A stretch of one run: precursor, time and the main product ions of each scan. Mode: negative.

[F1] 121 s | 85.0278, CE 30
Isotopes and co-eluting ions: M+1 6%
<peaks>
55.785/278
85.028/1000
</peaks>

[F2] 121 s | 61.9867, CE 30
<peaks>
61.987/1000
</peaks>

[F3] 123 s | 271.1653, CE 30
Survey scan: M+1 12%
<peaks>
54.218/106
57.835/84
65.384/94
75.628/86
91.758/87
147.043/132
191.034/1000
</peaks>

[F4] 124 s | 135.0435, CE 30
<peaks>
115.980/28
135.043/1000
</peaks>

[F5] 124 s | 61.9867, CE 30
<peaks>
61.987/1000
</peaks>

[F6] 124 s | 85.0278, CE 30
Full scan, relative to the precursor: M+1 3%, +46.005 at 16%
<peaks>
64.047/313
85.028/1000
</peaks>

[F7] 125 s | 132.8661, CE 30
<peaks>
53.737/24
70.492/21
74.539/21
132.866/1000
</peaks>

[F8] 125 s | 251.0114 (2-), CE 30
<peaks>
58.334/40
58.612/37
61.667/42
63.824/48
71.048/53
79.956/1000
81.509/45
94.426/38
124.015/234
127.038/276
203.521/200
205.566/43
207.064/69
211.033/659
211.535/51
251.012/510
261.647/44
338.461/44
342.109/98
421.056/59
422.065/53
</peaks>

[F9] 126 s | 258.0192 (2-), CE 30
<peaks>
51.981/26
52.100/28
60.230/29
73.348/28
74.344/26
79.956/1000
90.214/31
145.210/36
174.311/31
177.054/34
178.049/119
179.033/44
203.561/39
208.827/27
210.529/839
211.031/56
218.040/296
221.842/119
247.588/27
258.020/630
261.278/32
356.126/43
385.200/31
407.078/49
421.057/39
435.074/132
436.081/72
440.328/34
</peaks>

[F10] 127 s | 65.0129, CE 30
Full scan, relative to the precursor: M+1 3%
<peaks>
64.005/22
65.013/1000
</peaks>

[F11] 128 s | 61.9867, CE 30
<peaks>
61.987/1000
</peaks>

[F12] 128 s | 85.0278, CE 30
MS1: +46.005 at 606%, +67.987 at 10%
<peaks>
50.998/467
85.028/1000
</peaks>

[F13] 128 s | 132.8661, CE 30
<peaks>
50.444/23
59.642/21
76.321/25
85.408/23
89.761/26
91.931/27
99.366/27
132.866/1000
</peaks>

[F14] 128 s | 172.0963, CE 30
<peaks>
65.038/25
66.041/27
83.048/29
84.052/83
110.031/89
127.038/36
128.042/377
128.071/27
128.107/34
130.086/1000
134.864/169
136.861/167
154.021/160
172.096/289
</peaks>

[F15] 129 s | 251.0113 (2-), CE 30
<peaks>
71.048/22
71.336/15
79.956/1000
124.015/65
127.039/35
137.023/18
152.424/18
163.543/22
202.511/30
203.521/229
204.023/29
207.068/23
211.033/821
211.535/123
251.011/653
342.109/101
383.001/16
407.048/25
421.061/71
422.064/162
</peaks>

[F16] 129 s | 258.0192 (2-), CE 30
<peaks>
50.020/34
51.133/35
51.557/34
53.600/37
79.956/1000
87.008/34
170.549/40
178.048/39
200.260/58
200.278/48
210.529/856
211.031/123
218.040/354
221.841/62
225.693/38
258.019/810
398.678/42
421.059/60
435.071/48
</peaks>

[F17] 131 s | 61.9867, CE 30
<peaks>
61.987/1000
</peaks>

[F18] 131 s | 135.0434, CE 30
<peaks>
65.994/21
103.051/20
135.043/1000
</peaks>

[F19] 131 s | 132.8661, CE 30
<peaks>
122.313/22
132.866/1000
</peaks>

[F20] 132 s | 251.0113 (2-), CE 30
<peaks>
61.987/58
62.751/11
79.956/1000
80.964/53
103.197/10
137.023/19
151.039/18
163.038/11
163.075/12
163.542/14
164.046/13
198.903/12
198.921/13
203.521/189
204.023/12
211.009/13
211.033/680
211.535/108
251.011/651
341.101/10
342.110/110
407.045/33
421.058/49
422.066/161
423.070/16
</peaks>

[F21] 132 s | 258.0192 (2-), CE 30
<peaks>
50.620/44
54.732/53
59.433/49
79.956/1000
95.070/45
111.483/42
116.498/47
139.355/49
152.125/46
178.050/71
197.251/47
200.261/50
200.278/66
210.529/691
211.031/109
214.053/56
218.039/411
221.062/47
221.841/53
258.019/533
312.132/49
435.079/53
</peaks>

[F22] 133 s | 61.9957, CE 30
<peaks>
61.987/1000
</peaks>

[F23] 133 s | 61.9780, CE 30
<peaks>
61.987/1000
</peaks>

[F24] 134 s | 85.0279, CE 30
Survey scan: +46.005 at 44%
<peaks>
50.846/577
78.617/626
85.028/1000
</peaks>

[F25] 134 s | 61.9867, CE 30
<peaks>
61.987/1000
</peaks>

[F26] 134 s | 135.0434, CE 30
<peaks>
134.035/79
134.864/747
134.893/1000
135.043/629
</peaks>

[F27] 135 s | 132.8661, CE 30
<peaks>
58.688/18
132.866/1000
</peaks>

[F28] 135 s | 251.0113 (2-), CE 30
<peaks>
61.987/82
79.956/1000
80.963/42
96.958/11
123.007/11
137.023/16
151.039/17
163.038/11
163.542/18
171.054/11
177.054/12
188.902/11
198.905/16
198.926/18
203.521/186
204.023/15
207.066/12
211.033/680
211.535/107
251.011/659
327.086/12
341.102/12
342.109/113
393.061/16
407.043/17
421.060/71
422.067/175
</peaks>

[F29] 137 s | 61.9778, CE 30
<peaks>
61.987/1000
</peaks>

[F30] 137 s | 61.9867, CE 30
<peaks>
61.987/1000
</peaks>

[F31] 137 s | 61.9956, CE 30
<peaks>
61.987/1000
</peaks>

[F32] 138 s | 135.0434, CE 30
<peaks>
107.049/25
135.043/1000
</peaks>

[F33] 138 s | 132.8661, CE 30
<peaks>
64.133/18
68.866/18
77.801/18
132.866/1000
</peaks>

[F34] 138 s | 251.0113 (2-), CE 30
<peaks>
58.087/35
61.987/234
71.350/31
75.007/54
79.956/1000
110.023/35
166.014/32
167.506/31
175.039/177
179.056/44
188.903/39
193.050/55
201.116/92
203.521/196
211.032/710
211.535/53
212.353/40
251.011/728
342.110/76
388.415/36
421.056/50
422.065/189
455.503/36
477.055/40
</peaks>

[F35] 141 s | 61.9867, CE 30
<peaks>
61.987/1000
</peaks>

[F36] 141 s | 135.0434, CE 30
<peaks>
69.925/27
135.043/1000
</peaks>

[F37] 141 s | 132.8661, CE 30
<peaks>
56.257/18
56.485/15
56.588/16
74.613/16
132.866/1000
</peaks>

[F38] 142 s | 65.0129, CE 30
<peaks>
63.607/11
64.005/18
65.013/1000
</peaks>

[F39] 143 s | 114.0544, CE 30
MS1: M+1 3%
<peaks>
60.044/926
65.105/1000
68.653/943
</peaks>

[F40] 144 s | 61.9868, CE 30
<peaks>
61.987/1000
</peaks>

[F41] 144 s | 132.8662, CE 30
<peaks>
53.976/23
62.002/17
88.036/19
94.943/20
132.866/1000
</peaks>

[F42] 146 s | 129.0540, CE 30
<peaks>
85.028/1000
94.722/242
100.332/215
110.093/208
</peaks>

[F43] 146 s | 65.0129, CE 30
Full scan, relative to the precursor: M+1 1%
<peaks>
64.005/21
65.013/1000
</peaks>

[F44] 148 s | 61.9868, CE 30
<peaks>
61.987/1000
</peaks>

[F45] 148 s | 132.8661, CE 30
<peaks>
50.953/14
65.035/14
132.866/1000
</peaks>

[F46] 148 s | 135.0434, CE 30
<peaks>
134.036/33
134.864/1000
134.893/402
135.043/529
</peaks>

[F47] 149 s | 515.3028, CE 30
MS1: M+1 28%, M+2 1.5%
<peaks>
146.038/12
165.064/10
201.767/14
279.233/12
288.061/11
408.166/9
415.020/11
463.541/10
515.303/1000
</peaks>

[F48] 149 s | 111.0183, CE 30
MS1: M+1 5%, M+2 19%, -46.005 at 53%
<peaks>
84.649/125
85.845/141
87.375/129
98.798/132
111.018/1000
</peaks>

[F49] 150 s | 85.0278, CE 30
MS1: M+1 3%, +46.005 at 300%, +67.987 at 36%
<peaks>
55.017/1000
79.771/887
</peaks>

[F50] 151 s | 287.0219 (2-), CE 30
<peaks>
59.012/67
79.956/758
113.023/80
126.074/30
134.816/37
151.038/57
173.043/55
234.653/38
239.532/339
247.043/270
287.022/1000
493.078/40
</peaks>

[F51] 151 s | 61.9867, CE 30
<peaks>
61.987/1000
</peaks>

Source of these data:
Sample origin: Homo sapiens
Acquired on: Thermo Q Exactive Plus Orbitrap
Material: jejunum lumen supernatant
Method: HILIC, negative mode
Time: time point 13
Run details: factor: Time point 13
Dataset: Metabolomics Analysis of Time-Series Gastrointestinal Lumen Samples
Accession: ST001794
